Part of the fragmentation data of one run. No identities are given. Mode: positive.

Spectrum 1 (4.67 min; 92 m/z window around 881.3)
870.4772 100
871.4828 47
848.4959 16
872.4822 12
850.3136 8
849.4930 7
886.4501 6
887.4486 3
850.4873 2
864.4470 2

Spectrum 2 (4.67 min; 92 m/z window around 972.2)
870.4741 100
871.4819 60
886.4375 50
887.4534 27
872.4799 17
902.4121 14
864.4588 13
888.4490 8
903.4306 7
892.4594 6
886.5126 6
865.4701 5
937.4650 4
853.1432 4

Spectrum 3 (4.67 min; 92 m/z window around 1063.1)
707.3177 100
400.1783 66
870.4679 62
1079.4757 56
893.4170 56
1087.4722 52
1087.9606 50
1079.9580 47
1022.4583 41
513.2605 38
806.3868 37
871.4648 37
477.2267 34
894.4147 34

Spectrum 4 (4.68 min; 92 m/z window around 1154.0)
870.4762 100
984.9830 46
903.4045 43
1103.3756 43
912.0580 42
893.4078 41
1106.4033 39
1097.8843 39
864.4704 38
1105.4130 38
1128.9269 35
944.1773 33
1102.3234 33
904.2006 33

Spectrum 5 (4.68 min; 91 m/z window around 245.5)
276.1772 100
276.5121 38
283.6848 18
276.8453 11
469.3092 11
268.1115 9
357.2184 6
233.1618 5
244.1628 5
284.1851 5
120.0787 5
268.4461 4
273.4368 3
223.0619 3

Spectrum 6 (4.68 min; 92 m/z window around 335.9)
382.6922 100
383.1928 29
633.2798 19
132.0998 17
281.0475 14
357.2185 10
615.2680 10
297.0783 10
305.1535 9
373.6852 8
562.2393 7
203.1353 7
383.6920 7
634.2829 6

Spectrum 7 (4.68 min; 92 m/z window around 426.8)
405.6966 100
401.6631 76
413.7619 70
566.3616 50
393.6812 49
406.1996 44
414.2618 31
582.2990 30
402.1653 28
383.1924 27
598.2743 26
430.2214 25
435.2286 24
537.7633 21

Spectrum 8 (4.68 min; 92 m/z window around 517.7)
528.2094 100
262.0831 31
529.2104 25
363.1312 13
510.2000 13
505.2234 11
707.3171 10
441.7973 9
566.3591 8
249.1210 7
530.2112 7
272.1205 7
267.1309 7
419.1891 7

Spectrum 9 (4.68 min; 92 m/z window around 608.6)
566.3587 100
633.2783 91
615.2659 84
597.2585 40
567.3600 30
634.2814 26
644.8247 26
593.3002 25
616.2732 25
585.7499 22
582.2991 16
598.2538 15
576.2994 14
598.2249 14

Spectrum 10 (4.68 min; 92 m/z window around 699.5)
707.3161 100
893.4176 53
1022.4598 33
708.3176 32
806.3873 24
513.2627 20
400.1776 19
641.3210 19
606.2709 17
894.4163 16
1023.4598 15
329.1391 15
477.2258 13
748.3257 13

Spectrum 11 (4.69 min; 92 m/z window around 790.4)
764.3770 100
810.3857 36
786.3572 30
765.3774 28
615.2716 21
826.5122 18
633.2789 17
544.2343 17
828.3325 13
562.2403 12
811.3862 12
787.3599 11
526.2228 10
597.2582 10

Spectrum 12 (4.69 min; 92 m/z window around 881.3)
870.4799 100
871.4807 48
848.5000 17
872.4843 13
849.4941 7
886.4482 7
887.4563 3
873.4883 2
850.5021 2

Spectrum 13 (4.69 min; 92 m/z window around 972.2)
870.4771 100
871.4786 70
886.4431 65
887.4459 33
872.4843 21
864.4692 15
902.4042 12
865.4638 8
892.4551 8
903.4180 7
888.4422 7
902.4366 7
904.4233 4
977.4623 4

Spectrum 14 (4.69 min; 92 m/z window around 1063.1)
870.4781 100
707.3250 82
871.4747 52
893.4258 47
886.4431 47
1079.4631 38
1022.4677 35
1080.4775 35
1087.9537 33
1068.9849 32
1087.4608 32
887.4412 31
903.4135 30
1150.5391 28

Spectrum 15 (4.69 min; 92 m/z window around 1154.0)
870.4723 100
886.4428 85
865.5079 50
1060.3295 48
961.0101 46
908.4384 42
1006.4167 40
919.9095 39
871.4914 36
904.4141 35
854.3417 34
804.2376 33
946.3913 33
1106.4130 32

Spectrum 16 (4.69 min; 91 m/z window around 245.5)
276.1757 100
276.5143 44
283.6845 30
469.3081 20
268.1116 14
276.8481 12
233.1624 12
120.0787 10
283.4493 10
357.2199 10
244.1628 10
284.1866 8
470.3108 5
223.0632 4

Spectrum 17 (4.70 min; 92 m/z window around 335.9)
382.6916 100
383.1947 28
633.2779 18
132.0997 15
281.0485 12
357.2183 12
297.0796 10
615.2699 9
383.6942 8
305.1543 8
373.6841 8
562.2416 7
544.2318 7
348.6751 7

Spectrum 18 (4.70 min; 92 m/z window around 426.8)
405.6967 100
406.1998 37
582.2993 27
435.2309 21
413.7593 19
401.6638 17
272.1683 16
390.8369 15
566.3627 12
397.1824 11
393.6792 11
229.0897 9
391.1703 9
406.6987 9

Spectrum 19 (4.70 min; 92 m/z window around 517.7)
528.2097 100
529.2119 27
262.0839 26
505.2201 21
510.1997 12
363.1301 10
530.2078 10
506.2235 7
419.1849 7
249.1214 6
272.1215 6
550.1934 6
267.1307 6
441.7982 5

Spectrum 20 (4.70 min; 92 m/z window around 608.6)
585.7515 100
593.2917 79
566.3636 60
586.2526 49
633.2844 42
582.2969 39
615.2716 39
280.0915 34
594.2960 34
597.2532 26
567.3628 21
586.7605 19
634.2776 14
583.3004 13

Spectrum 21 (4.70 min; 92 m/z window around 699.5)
707.3192 100
893.4178 36
696.3387 30
708.3159 30
1022.4582 28
641.3257 21
400.1793 21
513.2630 20
806.3870 19
606.2719 18
733.3699 18
706.3274 18
894.4210 18
329.1469 15

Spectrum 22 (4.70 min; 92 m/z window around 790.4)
810.3857 100
764.3765 71
811.3892 43
786.3560 24
765.3814 22
826.5140 19
633.2776 12
544.2302 12
615.2712 10
812.3899 10
562.2419 8
827.5208 8
787.3554 8
526.2218 8

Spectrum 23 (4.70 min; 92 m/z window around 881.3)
870.4799 100
871.4811 46
848.4962 13
872.4822 12
849.5020 6
886.4517 6
887.4547 3
873.4875 2

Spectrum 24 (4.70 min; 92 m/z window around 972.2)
870.4774 100
871.4780 66
886.4453 63
887.4416 30
864.4559 16
872.4822 16
902.4122 14
903.4120 10
892.4486 7
865.4568 7
904.4139 5
888.4550 5
925.4057 4
886.2787 4

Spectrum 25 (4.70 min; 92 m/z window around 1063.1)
870.4701 100
886.4462 64
707.3151 60
871.4857 56
400.1847 37
872.4861 31
887.4562 29
832.3654 26
810.3639 25
893.4233 25
871.5164 24
877.2104 24
893.3809 23
1080.4836 23

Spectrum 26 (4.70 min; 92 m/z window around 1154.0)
870.4717 100
1171.5118 77
810.3958 66
871.4830 57
1170.4611 56
826.2438 47
1192.4755 44
870.5083 42
886.3113 40
1172.5004 39
902.4180 39
1170.5060 38
886.4477 36
739.2344 36

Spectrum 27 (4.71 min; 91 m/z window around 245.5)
276.1772 100
276.5126 38
283.6848 16
283.4489 16
469.3095 11
276.8470 10
233.1614 7
357.2186 6
244.1631 6
120.0782 6
268.1129 6
284.1849 5
283.7829 4
223.0616 3

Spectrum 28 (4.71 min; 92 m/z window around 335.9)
382.6924 100
383.1915 35
281.0486 22
357.2187 22
633.2791 20
132.0997 17
344.4922 16
297.0797 15
348.6745 15
367.1891 9
357.7193 9
349.1764 8
305.1546 8
615.2670 8

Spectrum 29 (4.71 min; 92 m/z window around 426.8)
405.6989 100
406.2003 31
582.3003 25
435.2301 21
272.1686 17
390.8390 12
397.1837 10
583.3020 8
229.0908 8
413.7615 8
406.6993 7
391.1733 7
388.6695 6
566.3624 6

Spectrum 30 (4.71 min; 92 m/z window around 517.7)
528.2091 100
505.2183 50
262.0812 29
529.2110 27
506.2208 14
510.1961 12
363.1286 9
530.2060 8
441.7975 8
267.1302 7
516.2322 7
324.1416 7
272.1186 7
249.1197 6

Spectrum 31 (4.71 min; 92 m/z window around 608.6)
593.2920 100
585.7495 95
586.2548 59
582.3002 53
280.0934 35
566.3598 35
594.2944 30
615.2713 21
586.7548 21
633.2834 18
415.2477 16
583.2999 15
567.3641 13
156.0739 12

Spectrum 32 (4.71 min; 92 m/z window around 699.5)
707.3246 100
696.3429 77
733.3647 74
893.4122 40
697.3411 32
706.3259 30
734.3735 26
1022.4631 23
417.2314 22
689.3102 21
708.3186 18
806.3873 16
1023.4682 14
894.4161 14

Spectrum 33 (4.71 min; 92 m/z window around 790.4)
810.3866 100
811.3901 41
764.3729 18
826.5135 11
812.3881 10
832.3682 8
765.3779 7
786.3565 7
827.5154 5
833.3665 4
544.2316 4
633.2798 3
615.2633 3
562.2417 2

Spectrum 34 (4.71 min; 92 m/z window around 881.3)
870.4800 100
871.4812 46
848.4958 15
872.4827 12
849.4969 7
886.4507 5
887.4534 3

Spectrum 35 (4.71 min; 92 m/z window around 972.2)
870.4788 100
871.4808 65
886.4423 64
887.4474 26
902.4120 19
864.4633 18
872.4846 16
903.4194 10
888.4466 7
892.4470 6
902.2504 6
886.2872 6
865.4695 5
739.2484 5

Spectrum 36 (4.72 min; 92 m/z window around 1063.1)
870.4710 100
886.4435 71
871.4717 33
1031.4596 31
810.3879 23
832.3717 22
872.4796 20
887.4545 20
902.4076 19
854.3597 19
871.4424 17
657.2268 15
848.4732 14
1080.4583 14

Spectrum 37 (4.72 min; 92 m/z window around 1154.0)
1170.4894 100
870.4807 98
871.4850 60
848.3483 59
1170.5356 57
1171.5101 53
810.3813 42
832.3582 41
739.2413 40
871.5154 38
886.4275 34
983.1376 32
966.5225 32
925.2252 32

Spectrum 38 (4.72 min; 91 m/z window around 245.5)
276.1773 100
276.5132 39
283.4493 18
283.6846 17
469.3094 13
276.8484 10
233.1618 6
357.2194 6
244.1624 6
120.0785 6
283.7848 5
284.1854 5
253.1149 3
470.3145 3

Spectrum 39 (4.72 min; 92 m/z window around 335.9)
382.6909 100
344.4917 80
281.0482 52
357.2174 50
344.8270 43
383.1921 37
297.0799 35
348.6742 34
367.1873 30
357.7205 24
132.0995 22
345.1587 21
349.1758 21
633.2772 18

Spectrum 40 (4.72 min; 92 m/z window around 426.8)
405.6997 100
406.2006 31
582.3005 26
435.2308 19
272.1684 18
397.1832 11
390.8381 9
229.0909 8
583.3028 8
406.7010 7
413.7612 7
388.6691 6
391.1729 5
566.3616 5

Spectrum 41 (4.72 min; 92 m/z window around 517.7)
505.2167 100
528.2081 83
506.2203 28
262.0824 26
529.2134 25
516.2342 23
324.1432 17
441.7962 16
566.3601 14
817.3286 13
363.1330 10
510.2001 10
516.7364 9
187.1422 9

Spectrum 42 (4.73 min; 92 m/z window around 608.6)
593.2939 100
585.7535 75
582.2985 64
566.3605 47
586.2585 46
594.2905 38
280.0940 36
583.3047 19
586.7540 17
615.2723 14
589.3549 13
415.2519 13
611.3331 13
567.3694 12

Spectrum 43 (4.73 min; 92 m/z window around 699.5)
733.3668 100
707.3389 87
696.3394 62
734.3698 38
706.3292 35
697.3450 30
417.2310 26
893.4218 24
708.3233 21
689.3060 16
679.3361 14
504.2624 14
675.2943 12
690.3004 11

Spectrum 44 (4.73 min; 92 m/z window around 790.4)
810.3898 100
811.3927 41
826.5138 10
812.3883 9
764.3743 8
832.3693 7
827.5175 5
833.3678 3
765.3746 2
566.3624 2
793.3570 2

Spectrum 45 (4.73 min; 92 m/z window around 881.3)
870.4817 100
871.4828 47
848.4952 20
872.4825 12
849.5005 9
886.4446 7
864.4659 3
887.4537 3
848.3329 3
873.4859 2
850.4926 2
854.3435 2

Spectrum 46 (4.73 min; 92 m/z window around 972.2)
870.4774 100
871.4755 63
886.4421 55
887.4509 22
872.4708 16
902.4077 13
864.4614 11
888.4423 9
903.4164 8
886.2728 7
873.4805 6
893.4546 6
892.4587 6
902.2507 5

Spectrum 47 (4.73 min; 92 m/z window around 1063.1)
870.4796 100
1031.4553 90
886.4316 85
1033.4513 35
739.2383 35
887.4717 35
902.4202 33
902.2456 29
938.2533 27
871.4550 27
871.4896 27
1032.4598 27
834.1393 25
910.2401 25

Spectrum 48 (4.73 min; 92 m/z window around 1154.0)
870.4662 100
871.4745 56
887.4552 54
886.4450 44
1171.4976 43
1170.4954 37
864.4615 34
872.4863 26
854.3471 26
973.1271 26
909.1802 23
902.3939 23
885.2772 23
959.1731 22

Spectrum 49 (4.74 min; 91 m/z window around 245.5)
276.1772 100
276.5115 38
283.6845 17
283.4492 12
469.3100 11
276.8475 10
233.1634 6
244.1641 6
284.1863 5
357.2208 5
120.0786 5
283.7822 3
223.0613 3
470.3110 3

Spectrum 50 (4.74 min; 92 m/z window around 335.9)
344.4920 100
357.2192 63
281.0480 63
344.8264 49
382.6906 47
297.0804 43
348.6749 28
357.7198 25
345.1587 22
367.1866 21
349.1788 19
383.1938 15
299.0696 15
282.0479 15

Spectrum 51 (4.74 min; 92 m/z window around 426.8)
405.6986 100
406.2009 33
582.3003 30
435.2311 22
272.1688 20
413.7610 12
397.1848 12
583.3030 10
229.0911 9
566.3611 8
406.6990 8
388.6705 7
706.3256 6
390.8380 6

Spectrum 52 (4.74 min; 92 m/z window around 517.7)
505.2173 100
528.2068 56
516.2312 31
441.7987 24
506.2177 22
566.3655 22
817.3226 17
187.1421 14
324.1420 14
529.2124 13
516.7306 13
488.2677 11
517.2371 11
507.2326 10

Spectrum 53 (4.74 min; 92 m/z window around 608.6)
593.2905 100
566.3608 90
582.2974 61
585.7517 42
280.0919 35
594.2959 25
567.3611 24
583.3036 23
586.2524 21
644.8322 19
630.3415 16
586.7542 14
589.3503 13
428.2443 12

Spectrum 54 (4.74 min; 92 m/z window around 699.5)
733.3682 100
707.3434 84
696.3406 74
706.3239 49
893.4238 33
734.3702 31
417.2297 26
679.3102 24
689.3016 22
697.3376 21
504.2610 19
641.3444 18
806.3848 16
696.3739 16

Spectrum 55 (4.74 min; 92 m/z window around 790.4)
810.3879 100
811.3898 44
826.5094 13
812.3920 11
827.5167 6
764.3732 5
832.3663 3
566.3611 2

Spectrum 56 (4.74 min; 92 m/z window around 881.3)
870.4813 100
871.4827 47
848.4961 15
872.4867 11
849.4948 7
886.4496 7
864.4653 3
873.4980 2
887.4587 2

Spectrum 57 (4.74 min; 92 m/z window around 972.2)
870.4758 100
886.4448 60
871.4836 48
887.4531 26
902.4123 18
872.4868 17
864.4645 10
892.4548 8
903.4073 7
943.4427 7
888.4431 6
865.4573 6
902.2466 5
886.2899 5

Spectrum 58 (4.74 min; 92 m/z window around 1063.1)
870.4653 100
886.4408 62
870.4960 56
1031.4578 42
1032.4662 41
887.4396 33
939.2140 31
871.4782 30
1033.4570 27
865.4592 24
841.2396 24
904.4299 23
712.5409 21
902.4205 21

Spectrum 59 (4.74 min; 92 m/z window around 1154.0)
1016.0947 100
886.4627 97
889.2790 94
943.6715 77
848.4894 73
1190.1083 72
903.4417 69
870.4919 65
1170.4873 64
864.4322 61
855.3635 61
902.2396 60
1000.1417 60
997.3353 59

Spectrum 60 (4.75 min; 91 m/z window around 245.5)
276.1775 100
276.5135 36
283.6851 16
469.3083 11
276.8472 9
283.4475 7
244.1632 6
357.2179 6
233.1623 5
120.0790 5
284.1853 5
223.0607 3
470.3131 3
261.1555 2

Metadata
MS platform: TripleTOF 6600
